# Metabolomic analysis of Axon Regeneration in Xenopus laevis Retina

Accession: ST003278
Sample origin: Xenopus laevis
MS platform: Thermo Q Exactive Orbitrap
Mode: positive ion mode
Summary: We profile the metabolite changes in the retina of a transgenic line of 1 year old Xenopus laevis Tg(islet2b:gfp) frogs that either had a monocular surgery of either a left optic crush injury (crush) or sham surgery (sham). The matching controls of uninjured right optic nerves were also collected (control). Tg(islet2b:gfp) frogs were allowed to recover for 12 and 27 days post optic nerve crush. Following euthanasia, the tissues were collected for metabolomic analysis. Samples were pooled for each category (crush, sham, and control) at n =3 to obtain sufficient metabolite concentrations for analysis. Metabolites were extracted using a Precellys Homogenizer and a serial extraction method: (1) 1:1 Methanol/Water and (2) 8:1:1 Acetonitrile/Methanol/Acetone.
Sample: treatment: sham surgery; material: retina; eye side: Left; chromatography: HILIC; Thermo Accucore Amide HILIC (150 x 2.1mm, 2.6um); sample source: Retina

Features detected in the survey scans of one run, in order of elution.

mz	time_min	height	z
393.2849	1.53	9.7e5	1
118.0863	1.53	9.4e5	-
81.0452	1.53	9.2e5	-
277.1042	1.53	9.1e5	-
393.2084	1.53	9.1e5	1
203.1750	1.53	8.8e5	-
212.1487	1.53	8.1e5	-
597.3384	1.53	7.5e5	1
123.0791	1.53	7.4e5	-
155.1442	1.53	7.3e5	-
116.1070	1.53	7.2e5	-
342.3358	1.53	7.2e5	-
493.3122	1.53	7.1e5	1
318.2784	1.53	7.0e5	1
139.1227	1.53	7.0e5	-
123.0553	1.53	6.9e5	-
141.1383	1.53	6.8e5	-
453.2084	1.53	6.7e5	1
195.1223	1.53	6.7e5	-
100.1123	1.53	6.7e5	-
631.2993	1.53	6.6e5	1
553.3124	1.53	6.6e5	1
160.1329	1.53	6.5e5	-
277.1133	1.53	6.5e5	1
326.3772	1.53	6.4e5	1
587.2733	1.53	6.4e5	1
522.3178	1.53	6.1e5	-
69.0454	1.53	6.0e5	-
314.3044	1.53	6.0e5	-
675.3255	1.53	6.0e5	1
119.1179	1.53	5.9e5	-
179.0634	1.53	5.7e5	-
296.2940	1.53	5.7e5	-
312.2888	1.53	5.6e5	-
90.9770	1.53	5.5e5	-
440.4086	1.53	5.5e5	-
421.3161	1.53	5.5e5	-
537.3383	1.53	5.4e5	-
443.3331	1.53	5.2e5	-
270.2785	1.53	5.2e5	-
487.3593	1.53	5.2e5	-
641.3648	1.53	5.1e5	1
331.2082	1.53	5.1e5	-
414.3355	1.53	5.0e5	-
233.0781	1.53	5.0e5	-
348.3251	1.53	4.8e5	1
173.1070	1.53	4.8e5	-
483.1641	1.53	4.6e5	-
301.0744	1.53	4.5e5	-
208.1175	1.53	4.5e5	-
146.9801	1.53	4.4e5	-
121.9744	1.53	4.4e5	-
398.2404	1.53	4.4e5	-
437.2345	1.53	4.3e5	-
509.2865	1.53	4.3e5	-
313.3204	1.53	4.3e5	-
543.2472	1.53	4.2e5	1
251.1847	1.53	4.2e5	-
449.2862	1.53	4.2e5	-
444.3303	1.53	4.1e5	1
571.2994	1.53	4.1e5	-
239.1483	1.53	4.0e5	-
415.3019	1.53	4.0e5	-
483.2471	1.53	4.0e5	1
581.3644	1.53	3.9e5	1
527.2732	1.53	3.9e5	1
111.0918	1.53	3.8e5	-
242.2836	1.53	3.8e5	-
459.3279	1.53	3.8e5	-
219.0946	1.53	3.8e5	-
271.2737	1.53	3.7e5	-
153.1383	1.53	3.7e5	-
429.3176	1.53	3.6e5	-
478.2917	1.53	3.6e5	-
371.0913	1.53	3.6e5	1
685.3910	1.53	3.5e5	1
345.2302	1.53	3.5e5	-
368.4241	1.53	3.4e5	-
615.3255	1.53	3.4e5	-
299.1205	1.53	3.4e5	-
340.3202	1.53	3.4e5	-
368.3514	1.53	3.4e5	-
410.3464	1.53	3.4e5	-
547.3592	1.53	3.4e5	1
91.0545	1.53	3.3e5	-
268.2110	1.53	3.3e5	-
394.3516	1.53	3.2e5	-
366.2912	1.53	3.2e5	-
285.2894	1.53	3.0e5	-
719.3515	1.53	3.0e5	-
591.3851	1.53	3.0e5	-
424.3619	1.53	3.0e5	-
401.2862	1.53	2.9e5	-
503.3332	1.53	2.9e5	-
330.3146	1.53	2.8e5	-
258.2785	1.53	2.8e5	-
188.1641	1.53	2.8e5	-
465.2601	1.53	2.8e5	-
338.2600	1.53	2.7e5	-
94.0655	1.53	2.7e5	-
299.3052	1.53	2.7e5	-
625.3907	1.53	2.7e5	1
519.3280	1.53	2.6e5	-
101.1077	1.53	2.6e5	-
399.3071	1.53	2.6e5	-
172.9794	1.53	2.6e5	-
182.1900	1.53	2.6e5	-
481.2607	1.53	2.5e5	-
174.1485	1.53	2.5e5	-
172.1691	1.53	2.5e5	-
127.1229	1.53	2.5e5	-
729.4168	1.53	2.5e5	-
763.3779	1.53	2.4e5	1
499.2212	1.53	2.4e5	-
228.2317	1.53	2.3e5	-
202.1797	1.53	2.3e5	-
635.4114	1.53	2.3e5	-
366.3205	1.53	2.3e5	-
140.0679	1.53	2.3e5	-
130.1589	1.53	2.3e5	-
106.0653	1.53	2.3e5	-
193.1809	1.53	2.3e5	-
308.2423	1.53	2.3e5	-
380.3358	1.53	2.2e5	-
659.3515	1.53	2.2e5	-
270.3147	1.53	2.2e5	-
445.3124	1.53	2.2e5	-
399.2495	1.53	2.2e5	-
563.3541	1.53	2.2e5	-
531.3855	1.53	2.2e5	-
374.3406	1.53	2.2e5	-
272.2940	1.53	2.2e5	-
577.3698	1.53	2.1e5	-
575.4117	1.53	2.1e5	-
114.1278	1.53	2.1e5	-
533.3436	1.53	2.0e5	-
302.2836	1.53	2.0e5	-
254.2836	1.53	2.0e5	-
158.1536	1.53	2.0e5	-
385.2914	1.53	2.0e5	-
468.4399	1.53	2.0e5	-
371.2758	1.53	2.0e5	-
327.1331	1.53	2.0e5	-
607.3798	1.53	2.0e5	-
190.0858	1.53	2.0e5	-
396.3309	1.53	2.0e5	-
312.3616	1.53	1.9e5	-
416.2270	1.53	1.9e5	-
164.0398	1.53	1.9e5	-
148.0965	1.53	1.9e5	-
356.3149	1.53	1.8e5	-
503.3539	1.53	1.8e5	-
475.3019	1.53	1.8e5	-
150.1275	1.53	1.8e5	-
141.1020	1.53	1.8e5	-
387.0860	1.53	1.8e5	-
71.0820	1.53	1.7e5	-
461.2859	1.53	1.7e5	-
195.1488	1.53	1.7e5	-
122.0964	1.53	1.7e5	-
97.0763	1.53	1.7e5	-
807.4035	1.53	1.7e5	-
773.4428	1.53	1.7e5	-
405.2600	1.53	1.7e5	-
283.1742	1.53	1.6e5	-
220.0792	1.53	1.6e5	-
370.3670	1.53	1.6e5	-
240.9665	1.53	1.6e5	-
669.4168	1.53	1.6e5	-
439.2211	1.53	1.6e5	-
459.3069	1.53	1.6e5	-
400.3046	1.53	1.5e5	-
721.3476	1.53	1.5e5	-
242.2471	1.53	1.5e5	-
405.0521	1.53	1.5e5	-
495.0894	1.53	1.4e5	-
301.2154	1.53	1.4e5	-
357.2600	1.53	1.4e5	-
156.0418	1.53	1.4e5	-
517.3696	1.53	1.4e5	-
277.0769	1.53	1.4e5	-
327.0723	1.53	1.4e5	-
547.3801	1.53	1.3e5	-
289.1405	1.53	1.3e5	-
328.3201	1.53	1.3e5	-
352.3047	1.53	1.3e5	-
585.2866	1.53	1.3e5	-
368.2883	1.53	1.3e5	-
134.0961	1.53	1.2e5	-
703.3774	1.53	1.2e5	-
200.2004	1.53	1.2e5	-
460.2679	1.58	6.0e5	1
106.0458	1.58	5.6e5	-
121.0162	1.58	5.5e5	-
132.0030	1.58	5.4e5	-
432.2368	1.58	5.1e5	1
87.0920	1.58	4.9e5	-
284.3221	1.58	4.5e5	-
324.1502	1.58	4.4e5	-
497.2343	1.58	4.2e5	-
342.1008	1.58	4.1e5	-
337.1453	1.58	3.7e5	-
389.2561	1.58	3.4e5	-
320.2936	1.58	3.3e5	-
81.9883	1.58	3.1e5	-
742.4480	1.58	3.0e5	-
433.2825	1.58	2.8e5	-
240.1798	1.58	2.7e5	-
284.3236	1.58	2.5e5	-
313.1974	1.58	2.4e5	-
541.2608	1.58	2.4e5	-
477.3421	1.58	2.4e5	-
479.3578	1.58	2.2e5	-
285.3271	1.58	2.1e5	-
441.4117	1.58	2.1e5	-
437.1919	1.58	2.0e5	-
169.1598	1.58	1.9e5	-
659.5814	1.58	1.9e5	-
429.3717	1.58	1.9e5	-
589.2699	1.58	1.8e5	-
146.0685	1.58	1.7e5	-
720.3549	1.58	1.7e5	-
326.2527	1.58	1.4e5	-
450.2893	1.58	1.4e5	-
700.4186	1.58	1.4e5	-
415.3388	1.58	1.3e5	-
511.0841	1.58	1.3e5	-
474.2680	1.58	1.2e5	-
87.6953	1.65	1.6e5	-
198.0971	1.67	5.9e5	-
81.0451	1.67	1.5e5	-
256.2626	1.67	1.4e5	-
240.1797	1.67	1.2e5	-
476.3050	1.69	1.1e6	1
520.3311	1.69	8.1e5	1
610.3697	1.69	7.8e5	-
698.4217	1.69	5.3e5	1
656.3919	1.69	2.2e5	-
567.3468	1.69	2.1e5	-
330.2262	1.69	2.1e5	-
208.1173	1.69	2.1e5	-
454.3722	1.69	2.0e5	-
352.1813	1.69	2.0e5	-
786.4736	1.69	1.9e5	-
268.2109	1.69	1.8e5	-
342.1006	1.69	1.8e5	-
75.1003	1.69	1.8e5	-
394.3515	1.69	1.8e5	-
752.5129	1.69	1.7e5	1
608.3831	1.69	1.6e5	-
709.4906	1.69	1.5e5	-
400.3044	1.69	1.4e5	-
644.4918	1.69	1.4e5	-
480.2885	1.69	1.3e5	-
173.0780	1.69	1.3e5	-
100.1123	1.69	1.3e5	-
462.2403	1.69	1.3e5	-
305.1562	1.79	1.2e6	1
318.2913	1.79	1.1e6	1
217.1042	1.79	1.1e6	1
261.1302	1.79	1.1e6	1
233.2006	1.79	9.9e5	1
263.0882	1.79	9.8e5	1
133.0758	1.79	9.3e5	-
87.1002	1.79	9.0e5	-
95.0607	1.79	8.7e5	-
132.1017	1.79	8.3e5	-
118.1227	1.79	6.3e5	-
346.3094	1.79	6.2e5	1
228.2681	1.79	6.1e5	1
349.1822	1.79	5.9e5	1
365.1563	1.79	5.5e5	1
144.9819	1.79	5.1e5	-
155.1442	1.79	5.0e5	-
409.1823	1.79	5.0e5	1
326.3772	1.79	4.6e5	1
321.1301	1.79	4.6e5	1
342.3358	1.79	4.5e5	1
116.1071	1.79	4.5e5	-
453.2084	1.79	4.5e5	1
277.1133	1.79	4.4e5	1
393.2082	1.79	4.4e5	1
597.3383	1.79	4.2e5	1
318.2783	1.79	4.1e5	1
203.1750	1.79	4.1e5	-
553.3121	1.79	3.9e5	1
103.0950	1.79	3.9e5	-
631.2993	1.79	3.8e5	1
147.1206	1.79	3.8e5	-
81.0452	1.79	3.7e5	-
277.1042	1.79	3.6e5	-
587.2732	1.79	3.5e5	1
160.1329	1.79	3.4e5	-
314.3044	1.79	3.4e5	1
100.1123	1.79	3.4e5	-
123.0791	1.79	3.2e5	-
331.2081	1.79	3.2e5	-
641.3644	1.79	3.2e5	1
121.9744	1.79	3.1e5	-
493.3121	1.79	3.1e5	1
393.2848	1.79	3.1e5	1
497.2344	1.79	3.1e5	1
106.0458	1.79	3.1e5	-
270.2784	1.79	3.1e5	-
69.0454	1.79	3.0e5	-
296.2940	1.79	2.9e5	-
414.3355	1.79	2.9e5	-
312.2888	1.79	2.9e5	-
220.0898	1.79	2.8e5	-
313.3203	1.79	2.7e5	1
251.1847	1.79	2.6e5	-
675.3255	1.79	2.6e5	1
242.2836	1.79	2.6e5	-
348.3251	1.79	2.5e5	1
685.3908	1.79	2.5e5	1
301.0745	1.79	2.5e5	-
102.1279	1.79	2.5e5	-
368.3514	1.79	2.4e5	-
146.9800	1.79	2.4e5	-
90.9770	1.79	2.4e5	-
509.2862	1.79	2.4e5	1
368.4241	1.79	2.3e5	-
537.3382	1.79	2.3e5	1
527.2731	1.79	2.3e5	1
91.0545	1.79	2.3e5	-
541.2605	1.79	2.2e5	1
449.2860	1.79	2.2e5	-
153.1383	1.79	2.2e5	-
543.2471	1.79	2.2e5	1
340.3201	1.79	2.1e5	-
239.1482	1.79	2.1e5	-
130.1589	1.79	2.1e5	-
483.2471	1.79	2.0e5	1
371.0912	1.79	1.9e5	1
111.0918	1.79	1.9e5	-
719.3514	1.79	1.9e5	1
526.4298	1.79	1.9e5	1
188.1641	1.79	1.9e5	-
173.1070	1.79	1.9e5	-
81.9883	1.79	1.9e5	-
330.3145	1.79	1.8e5	-
398.2403	1.79	1.8e5	-
438.3777	1.79	1.8e5	-
127.1229	1.79	1.8e5	-
338.2599	1.79	1.8e5	-
581.3642	1.79	1.7e5	1
571.2991	1.79	1.7e5	-
279.0835	1.79	1.7e5	-
487.3592	1.79	1.7e5	-
440.4085	1.79	1.6e5	1
729.4167	1.79	1.6e5	-
129.1385	1.79	1.6e5	-
270.3147	1.79	1.5e5	-
258.2784	1.79	1.5e5	-
454.3725	1.79	1.5e5	-
299.3053	1.79	1.5e5	-
174.1485	1.79	1.5e5	-
525.2867	1.79	1.5e5	-
459.3279	1.79	1.5e5	-
443.3331	1.79	1.5e5	-
763.3777	1.79	1.5e5	-
150.1275	1.79	1.4e5	-
179.0634	1.79	1.4e5	-
570.4559	1.79	1.4e5	1
465.2601	1.79	1.4e5	-
429.3174	1.79	1.4e5	-
172.1692	1.79	1.4e5	-
499.2210	1.79	1.4e5	-
102.0552	1.79	1.3e5	-
272.2940	1.79	1.3e5	-
625.3904	1.79	1.3e5	-
468.3881	1.79	1.2e5	-
353.1442	1.81	9.1e5	1
273.1665	1.81	7.8e5	1
566.3437	1.81	5.5e5	1
141.1383	1.81	4.1e5	-
522.3177	1.81	3.8e5	1
664.4608	1.81	3.6e5	-
437.2344	1.81	2.7e5	1
478.2916	1.81	2.6e5	1
481.2604	1.81	2.1e5	1
366.2911	1.81	1.9e5	-
421.3160	1.81	1.9e5	1
285.2893	1.81	1.9e5	-
482.4036	1.81	1.8e5	1
430.2423	1.81	1.8e5	1
533.3860	1.81	1.6e5	-
612.3664	1.81	1.6e5	-
498.3984	1.81	1.3e5	-
542.4245	1.81	1.3e5	-
585.2866	1.81	1.3e5	-
786.4738	1.81	1.3e5	1
158.1536	1.81	1.2e5	-
344.2268	1.83	1.3e6	1
388.2528	1.83	1.2e6	1
432.2790	1.83	1.1e6	1
300.2008	1.83	1.1e6	1
198.0973	1.83	9.9e5	-
79.9902	1.83	7.7e5	-
520.3311	1.83	7.6e5	-
